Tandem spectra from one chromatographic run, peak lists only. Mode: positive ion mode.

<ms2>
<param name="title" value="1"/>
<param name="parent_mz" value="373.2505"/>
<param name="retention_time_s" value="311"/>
<mzs>268.2634 269.2667 373.2545 270.2676 371.3241 268.3170 201.1434 371.2180 211.2010 268.2284 215.1509 207.2101 245.0695 329.1728 267.8736 86.0928 291.1855 255.1632 290.1397 357.2172 303.0691 258.0406</mzs>
<intensities>1000 274 167 127 116 82 74 72 63 63 52 51 48 48 47 45 45 44 43 43 41 40</intensities>
</ms2>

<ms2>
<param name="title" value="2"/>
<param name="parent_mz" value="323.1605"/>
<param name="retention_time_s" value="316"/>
<mzs>323.1634 151.0782 321.2022 161.0602 176.0796 175.0692 281.1185 237.1103 141.0696 147.0787 214.1033 191.0791 303.2318 252.1150 306.2040 174.0798 201.0698 152.0764 228.1683 287.1823 207.0838 236.0791</mzs>
<intensities>1000 302 286 249 243 222 222 201 196 196 196 185 185 180 180 169 169 164 164 164 159 159</intensities>
</ms2>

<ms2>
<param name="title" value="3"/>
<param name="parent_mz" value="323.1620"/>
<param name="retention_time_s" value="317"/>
<mzs>323.1645 321.2054 169.1079 193.0415 209.0488 213.0993 281.1333 268.1018 267.0964 237.1136 99.0568 225.0239 231.0958 188.0822 189.1653 280.2357 93.0884 151.0751 155.0849 161.0588 217.0802 243.2429</mzs>
<intensities>1000 884 355 314 264 264 264 256 248 240 231 231 231 223 223 223 215 215 215 215 215 215</intensities>
</ms2>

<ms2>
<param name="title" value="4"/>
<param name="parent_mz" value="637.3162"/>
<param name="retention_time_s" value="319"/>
<mzs>635.3393 637.3168 635.3752 635.2841 621.3995 452.3179 459.2693 412.0460 477.2777 433.2619 500.6773 223.0956 445.7012 507.2806 119.0832 384.1760 521.8217 193.1387 222.1448 303.1182 310.1344 445.2640</mzs>
<intensities>1000 905 819 581 428 390 381 362 362 352 352 343 343 333 314 314 314 305 305 305 305 305</intensities>
</ms2>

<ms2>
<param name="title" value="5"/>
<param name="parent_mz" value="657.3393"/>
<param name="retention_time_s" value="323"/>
<mzs>339.1097 338.1084 337.1060 340.1125 365.1308 275.1561 344.3180 383.1401 293.1654 239.1330 341.1182 257.1440 347.1142 227.1349 437.2951 621.3007 499.1327 553.2457 355.3913 401.1501 498.2521 484.1682</mzs>
<intensities>1000 736 544 492 255 222 207 194 183 177 155 142 142 126 107 100 98 98 94 94 91 89</intensities>
</ms2>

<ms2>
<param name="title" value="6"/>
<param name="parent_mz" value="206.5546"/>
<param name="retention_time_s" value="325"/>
<mzs>105.0341 160.9902 197.0095 179.0004 195.0510 133.9777 106.0395 180.0061 165.1151 149.9742 105.1167 117.8734</mzs>
<intensities>1000 246 228 180 159 149 104 97 83 76 38 38</intensities>
</ms2>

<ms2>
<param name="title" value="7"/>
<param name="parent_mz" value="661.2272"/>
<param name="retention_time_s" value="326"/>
<mzs>661.2330 365.1331 275.1528 239.1290 383.1415 347.1209 337.1021 366.1351 257.1427 293.1583 659.3058 348.1814 659.3745 338.1021 258.1425 348.1185 240.1333 349.2301 295.2247 339.6577 383.1823 473.3345</mzs>
<intensities>1000 290 273 266 212 194 192 170 159 120 107 92 92 85 83 82 80 76 74 74 74 72</intensities>
</ms2>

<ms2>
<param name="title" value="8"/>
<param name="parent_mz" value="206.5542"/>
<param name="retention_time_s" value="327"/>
<mzs>105.0335 197.0110 195.0494 106.0376 179.0029 204.0518 160.9913 105.0719 115.0838 198.0151 202.0144 196.1252 160.9579 193.2438</mzs>
<intensities>1000 453 223 162 155 142 135 108 108 95 91 78 74 57</intensities>
</ms2>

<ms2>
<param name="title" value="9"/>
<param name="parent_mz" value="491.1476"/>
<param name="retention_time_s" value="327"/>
<mzs>334.0966 489.2900 246.1152 388.6816 105.0344 455.2489 155.0653 269.0420 286.0736 334.0622 215.0197 305.1427 165.1281 280.2427 475.1129 195.1030 223.0300 223.0955 105.0147 189.1327 338.1879 362.6696</mzs>
<intensities>1000 511 305 282 275 275 267 267 260 252 244 244 237 237 237 229 229 229 221 221 221 221</intensities>
</ms2>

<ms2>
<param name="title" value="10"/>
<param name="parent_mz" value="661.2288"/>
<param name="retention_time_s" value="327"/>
<mzs>661.2348 275.1524 659.3428 659.3997 353.1335 257.1478 337.1054 365.1290 239.1297 338.1054 475.2217 483.2888 139.1135 205.1172 623.4419 643.4541 245.1425 260.1148 277.0349 183.1473 247.0910 347.1225</mzs>
<intensities>1000 538 363 363 356 288 281 281 256 244 244 244 238 238 238 231 219 213 213 206 206 206</intensities>
</ms2>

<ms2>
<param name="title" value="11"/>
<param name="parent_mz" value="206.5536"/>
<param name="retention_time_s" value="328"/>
<mzs>105.0312 167.0890 178.9969 156.0613 160.9907 152.9522 105.0555 195.0363 197.0116 204.0604 161.9904</mzs>
<intensities>1000 294 240 219 205 185 164 151 151 151 96</intensities>
</ms2>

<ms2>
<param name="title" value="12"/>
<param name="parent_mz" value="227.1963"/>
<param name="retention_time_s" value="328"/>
<mzs>191.1795 209.1910 107.0840 121.1040 105.0344 149.0612 204.1188 131.0071 207.2476 93.0674 146.0808 127.1069 124.1161 153.1272 160.9983 119.0809 111.1129 128.0787 151.0372 95.0839 212.9833 195.0502</mzs>
<intensities>1000 561 345 319 293 293 293 276 267 250 241 233 224 216 216 207 198 198 198 190 181 172</intensities>
</ms2>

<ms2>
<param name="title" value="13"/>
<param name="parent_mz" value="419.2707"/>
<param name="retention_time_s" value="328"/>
<mzs>151.0788 399.2472 303.1422 189.1100 109.1027 267.0792 295.1993 417.2659 227.1245 245.1352 409.2168 159.0987 230.1494 355.2405 165.0513 254.1433 257.0406 341.1278 291.2639 85.1034 318.1037 347.2386</mzs>
<intensities>1000 974 923 897 846 795 795 769 718 718 718 692 692 692 667 667 667 667 641 615 615 615</intensities>
</ms2>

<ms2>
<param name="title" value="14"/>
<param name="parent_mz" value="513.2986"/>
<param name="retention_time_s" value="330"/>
<mzs>513.3037 467.2595 468.2657 429.0167 126.0961 510.3159 456.7238 164.9922 275.1284 353.1512 415.1758 435.3177 511.2466 107.0837 269.2028 477.3331 219.1742 357.1492 123.0776 191.1369 235.1449 258.8376</mzs>
<intensities>1000 741 393 269 204 199 194 169 169 169 169 164 164 159 159 159 154 154 149 149 149 149</intensities>
</ms2>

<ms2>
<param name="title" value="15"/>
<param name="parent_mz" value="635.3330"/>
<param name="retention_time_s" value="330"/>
<mzs>635.3403 337.1070 338.1080 633.3190 249.1066 194.0832 633.4395 426.2740 633.3762 249.1452 445.2806 476.2479 475.2298 137.0913 297.0734 99.0448 437.3269 207.1268 414.1862 481.2788 156.0660 400.2538</mzs>
<intensities>1000 257 232 111 108 106 106 101 98 96 96 96 93 91 91 88 88 86 86 86 83 83</intensities>
</ms2>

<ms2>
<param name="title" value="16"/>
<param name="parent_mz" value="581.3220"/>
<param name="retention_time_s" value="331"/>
<mzs>581.3251 579.3467 578.2839 125.0896 211.0939 473.7419 578.3329 333.1089 227.1259 233.1590 548.3446 155.0453 431.2845 113.0948 223.1309 165.0895 209.1245 233.1194 355.2063 377.2084 485.7237 229.0831</mzs>
<intensities>1000 822 559 483 441 424 365 339 322 305 305 297 297 288 288 280 280 280 280 280 280 271</intensities>
</ms2>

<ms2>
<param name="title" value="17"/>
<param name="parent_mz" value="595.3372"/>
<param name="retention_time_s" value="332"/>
<mzs>595.3417 593.3467 409.2156 409.2304 237.0829 311.1235 181.1233 214.1676 269.2181 283.1436 163.0921 267.2156 340.1607 392.2228 526.1650 573.8244 426.2331 91.0590 95.0508 227.1067 231.1321 263.1683</mzs>
<intensities>1000 180 130 107 102 100 93 93 90 90 85 85 85 85 85 85 83 80 80 80 80 80</intensities>
</ms2>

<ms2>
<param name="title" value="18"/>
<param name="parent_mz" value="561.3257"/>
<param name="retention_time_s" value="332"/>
<mzs>216.1276 227.1203 503.2642 525.6444 337.1958 435.2224 152.0495 421.2592 445.2758 282.2162 293.0711 275.1385 398.1929 497.3088 175.0983 179.1134 301.1756 344.2241 171.1157 173.1170 308.1834 373.3159</mzs>
<intensities>1000 911 866 866 822 822 800 800 800 777 777 755 755 755 733 733 733 733 711 711 711 711</intensities>
</ms2>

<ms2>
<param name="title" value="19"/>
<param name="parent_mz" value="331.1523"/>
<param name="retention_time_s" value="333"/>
<mzs>149.0580 329.1713 109.1025 319.1591 113.0969 239.0617 125.0963 203.1338 185.1469 148.9885 227.0569 263.2393 272.1013 221.1867 228.1445 113.0630 187.0812 289.1466 295.2263 299.1297 313.8907 167.0013</mzs>
<intensities>1000 493 384 319 261 232 225 225 217 210 196 196 196 181 181 167 167 167 167 167 167 159</intensities>
</ms2>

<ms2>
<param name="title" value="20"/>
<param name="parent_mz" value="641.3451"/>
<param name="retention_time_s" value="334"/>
<mzs>227.1305 189.1146 453.2499 415.2211 639.3450 471.2050 623.3475 209.1226 494.7050 624.3448 191.1012 416.1746 391.2372 442.7242 126.1006 393.2961 492.5768 429.2457 593.2929 123.1284 291.2193 377.2740</mzs>
<intensities>1000 634 627 514 366 352 345 303 303 303 275 275 268 268 260 260 260 253 253 239 239 239</intensities>
</ms2>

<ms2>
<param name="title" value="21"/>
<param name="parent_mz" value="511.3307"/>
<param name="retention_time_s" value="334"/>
<mzs>467.2555 511.3331 143.1027 507.5081 509.2787 181.1205 335.1969 400.2100 502.7726 121.0402 254.0794 469.2747 351.2126 199.0642 327.2105 407.1642 348.1887 173.1076 189.1159 285.1476 300.9751 301.2308</mzs>
<intensities>1000 530 202 197 187 182 177 177 172 167 167 167 162 157 157 157 151 146 141 141 141 141</intensities>
</ms2>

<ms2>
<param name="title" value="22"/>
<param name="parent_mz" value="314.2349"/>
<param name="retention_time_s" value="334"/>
<mzs>314.2375 149.0598 113.0963 295.2246 117.0576 277.2134 194.1220 153.0949 191.1507 193.0968 193.1410 279.2156 125.0963 111.1085 150.0595 227.1138 298.2312 93.0711 199.1289 262.2219 123.0798 227.0598</mzs>
<intensities>1000 925 838 525 512 475 450 438 413 400 400 375 363 338 338 325 325 313 313 313 300 300</intensities>
</ms2>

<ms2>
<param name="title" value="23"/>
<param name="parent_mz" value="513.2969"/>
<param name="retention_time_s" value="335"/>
<mzs>467.2619 468.2657 511.3391 179.1109 245.1445 275.1387 506.2848 230.1373 461.2469 345.2146 139.1135 221.1069 298.1594 89.0578 225.0509 265.1474 510.2700 136.1093 201.1209 267.1638 379.1839 235.1338</mzs>
<intensities>1000 396 185 131 118 113 108 93 90 87 85 85 85 80 80 80 80 77 77 77 77 75</intensities>
</ms2>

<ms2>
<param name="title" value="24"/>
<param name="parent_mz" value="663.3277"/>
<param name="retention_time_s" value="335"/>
<mzs>191.1042 166.0891 349.1970 644.2877 89.0634 263.0296 183.1688 347.1569 389.2078 645.4368 177.0857 202.1673 341.1829 534.2038 125.1276 209.1193 626.4179 661.3889 523.2779 175.1037 233.1288 656.6246</mzs>
<intensities>1000 901 819 721 689 689 639 639 623 623 606 606 574 574 557 557 557 557 541 525 525 525</intensities>
</ms2>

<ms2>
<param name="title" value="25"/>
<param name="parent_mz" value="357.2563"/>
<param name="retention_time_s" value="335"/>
<mzs>357.2616 355.1278 355.2379 85.0997 135.0866 138.1428 199.0758 334.0512 317.2162 163.0693 213.0356 304.2354 321.2526 354.9702 223.1341 309.8465 341.1248 93.0673 190.1144 231.1111 282.1428 324.1131</mzs>
<intensities>1000 164 117 111 111 106 103 100 92 89 89 89 86 86 83 83 83 81 78 75 75 75</intensities>
</ms2>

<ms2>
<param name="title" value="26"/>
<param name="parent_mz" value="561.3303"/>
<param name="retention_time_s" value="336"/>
<mzs>561.3264 559.3199 559.2808 245.1380 201.1435 401.2408 433.1687 528.3879 209.1437 433.2557 127.1136 487.2595 229.1444 394.2569 505.3128 220.1012 403.2561 409.1522 559.7817 227.1411 358.1365 375.2079</mzs>
<intensities>1000 428 384 353 316 316 271 271 256 256 248 248 241 241 241 233 233 233 233 226 226 226</intensities>
</ms2>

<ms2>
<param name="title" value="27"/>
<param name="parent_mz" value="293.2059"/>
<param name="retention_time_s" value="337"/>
<mzs>293.2097 275.2053 86.1076 246.1449 101.0609 167.1096 181.1181 81.0720 163.1139 273.1670 151.1155 89.0616 175.1117 141.1291 205.1229 99.0801 277.2205 272.1410 95.0781 101.0949 166.1302 247.1724</mzs>
<intensities>1000 192 173 157 141 137 129 125 125 125 122 118 118 114 114 110 110 102 98 90 82 82</intensities>
</ms2>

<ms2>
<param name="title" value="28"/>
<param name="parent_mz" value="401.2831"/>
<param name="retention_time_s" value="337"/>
<mzs>401.2886 169.1263 109.1027 123.0778 399.2353 367.2845 263.1589 194.1640 384.1361 263.1104 273.2625 264.0416 295.0795 351.2431 210.0494 309.9904 359.2417 213.1083 347.1202 203.1113 281.2004 319.1844</mzs>
<intensities>1000 120 117 117 102 99 93 90 90 84 84 81 81 81 78 78 78 75 75 72 69 69</intensities>
</ms2>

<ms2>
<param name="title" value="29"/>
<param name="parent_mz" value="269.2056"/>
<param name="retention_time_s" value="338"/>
<mzs>269.2076 267.1796 169.1182 219.1093 235.0847 152.1059 179.1053 215.1770 250.1112 225.0626 95.0857 135.1165 172.1619 251.1954 99.0825 149.0318 193.1217 109.1004 123.1195 211.2051 265.1133 217.1886</mzs>
<intensities>1000 77 70 70 66 62 62 62 62 58 54 54 54 52 50 48 46 43 41 37 27 19</intensities>
</ms2>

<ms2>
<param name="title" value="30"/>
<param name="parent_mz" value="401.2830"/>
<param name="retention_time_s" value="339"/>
<mzs>401.2869 242.0949 147.0836 210.1270 167.1454 227.0718 384.1517 149.1340 210.1010 399.2410 367.0931 145.0882 344.1870 237.0815 342.1763 162.0966 192.0107 243.0906 399.2636 279.0800 275.1562 347.1193</mzs>
<intensities>1000 66 57 57 53 53 53 52 49 49 47 46 46 44 44 42 42 42 42 41 39 39</intensities>
</ms2>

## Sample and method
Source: Homo sapiens
MS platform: maXis
Study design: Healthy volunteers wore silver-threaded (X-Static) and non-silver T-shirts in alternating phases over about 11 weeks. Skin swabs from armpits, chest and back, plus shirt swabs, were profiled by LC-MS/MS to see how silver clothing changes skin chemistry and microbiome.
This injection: time: Week 4; material: skin swab, lower back; method: reverse phase C18, positive ESI, Maxis Impact II; clinical group: healthy
Study: Lululemon clothes study
MassIVE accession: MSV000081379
